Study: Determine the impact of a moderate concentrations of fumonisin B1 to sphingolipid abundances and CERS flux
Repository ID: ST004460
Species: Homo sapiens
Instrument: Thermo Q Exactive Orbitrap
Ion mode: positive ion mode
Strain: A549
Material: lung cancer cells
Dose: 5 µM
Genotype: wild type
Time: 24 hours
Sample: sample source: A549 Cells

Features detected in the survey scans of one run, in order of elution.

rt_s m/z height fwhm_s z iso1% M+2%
654 756.290 4.4e5 4 - - -
654 1469.053 4.1e5 6 - - -
654 1578.939 3.8e5 5 1 44 -
654 496.509 2.8e5 7 - - -
654 1263.831 2.0e5 5 - - -
654 740.296 1.9e5 2 - - -
654 797.984 1.8e5 4 - - -
655 784.510 1.3e6 6 1 52 38
655 661.438 1.1e6 5 1 53 -
655 960.533 4.9e5 5 2 95 -
655 803.494 4.0e5 4 - - -
655 721.583 3.7e5 8 - - -
655 692.315 2.8e5 5 - - -
655 889.600 2.4e5 7 - - -
655 805.324 2.2e5 3 - - -
655 1549.041 2.2e5 5 - - -
655 774.504 1.9e5 4 - - -
655 425.362 1.8e5 3 - - -
655 977.559 1.7e5 6 2 137 -
655 1527.060 8.8e5 6 1 99 80
655 788.296 7.5e5 4 - - -
655 736.492 5.5e5 4 - - -
655 662.476 4.3e5 5 1 41 -
655 714.280 4.2e5 5 - - -
655 500.472 3.9e5 21 - - -
655 1552.054 3.4e5 5 1 76 -
655 742.479 3.2e5 7 - - -
655 1551.050 2.1e5 4 - - -
656 1514.065 8.3e5 4 1 87 44
656 769.549 6.2e5 4 1 35 -
656 583.509 4.7e5 5 1 48 -
656 1511.055 3.7e5 3 1 71 58
656 1536.044 3.1e5 3 - - -
656 1453.050 3.0e5 4 1 90 -
656 793.324 2.4e5 5 - - -
656 521.457 2.0e5 3 - - -
656 658.239 1.9e5 5 - - -
656 771.515 1.5e6 4 1 54 -
656 924.270 1.0e6 4 1 79 79
656 549.488 4.8e5 19 1 44 -
656 1470.057 4.7e5 5 - - -
656 1626.083 3.8e5 9 - - -
656 798.278 2.9e5 4 - - -
656 783.565 2.6e5 4 - - -
656 830.555 2.3e5 3 - - -
656 954.603 2.3e5 5 - - -
656 1409.042 2.3e5 6 - - -
656 787.489 2.1e5 2 - - -
656 952.589 2.0e5 3 - - -
656 810.506 1.8e5 6 - - -
657 930.607 1.8e6 6 1 66 -
657 749.533 1.3e6 5 1 54 -
657 676.528 6.6e5 6 - - -
657 1533.078 3.6e5 5 - - -
657 1628.096 1.1e6 5 1 106 57
657 711.541 8.7e5 4 1 36 -
657 1744.155 4.6e5 2 - - -
657 1646.133 4.5e5 3 - - -
657 802.596 2.0e5 4 - - -
657 914.604 2.0e5 4 - - -
658 852.554 1.1e6 5 1 54 -
658 1567.080 3.8e5 3 1 74 -
658 1627.089 3.7e5 6 - - -
658 789.525 2.3e5 4 - - -
658 715.583 1.5e6 4 1 43 -
658 814.604 9.8e5 6 1 44 -
658 752.580 4.0e5 5 1 59 -
658 827.556 3.9e5 6 - - -
658 800.520 3.4e5 8 - - -
658 616.538 2.8e5 5 - - -
658 976.833 1.8e5 6 - - -
659 933.547 6.2e5 5 1 61 -
659 738.647 3.4e5 4 - - -
659 876.802 3.0e5 14 - - -
659 724.527 1.8e5 8 - - -
659 911.566 1.3e6 4 1 80 -
659 1674.081 4.6e5 3 - - -
659 926.818 4.3e5 20 - - -
659 892.591 4.1e5 6 1 65 -
659 1772.104 3.7e5 3 1 129 -
659 763.277 3.4e5 4 - - -
659 1556.084 3.2e5 7 1 75 -
659 931.529 3.0e5 14 - - -
659 1554.070 2.3e5 9 - - -
659 625.596 1.8e5 6 - - -
660 719.569 1.1e6 5 1 41 -
660 692.593 7.2e5 5 - - -
660 746.250 6.5e5 4 - - -
660 1815.148 5.1e5 3 1 108 92
660 495.527 4.6e5 4 - - -
660 512.531 3.7e5 5 - - -
660 1592.083 3.7e5 5 1 118 -
660 667.562 3.4e5 3 - - -
660 1454.874 3.1e5 2 1 62 -
660 1577.122 2.7e5 2 - - -
660 727.576 1.7e5 3 - - -
660 828.554 1.5e6 5 1 72 26
660 1692.134 8.5e5 5 1 79 52
660 1649.085 7.5e5 5 1 129 103
660 674.584 7.2e5 5 - - -
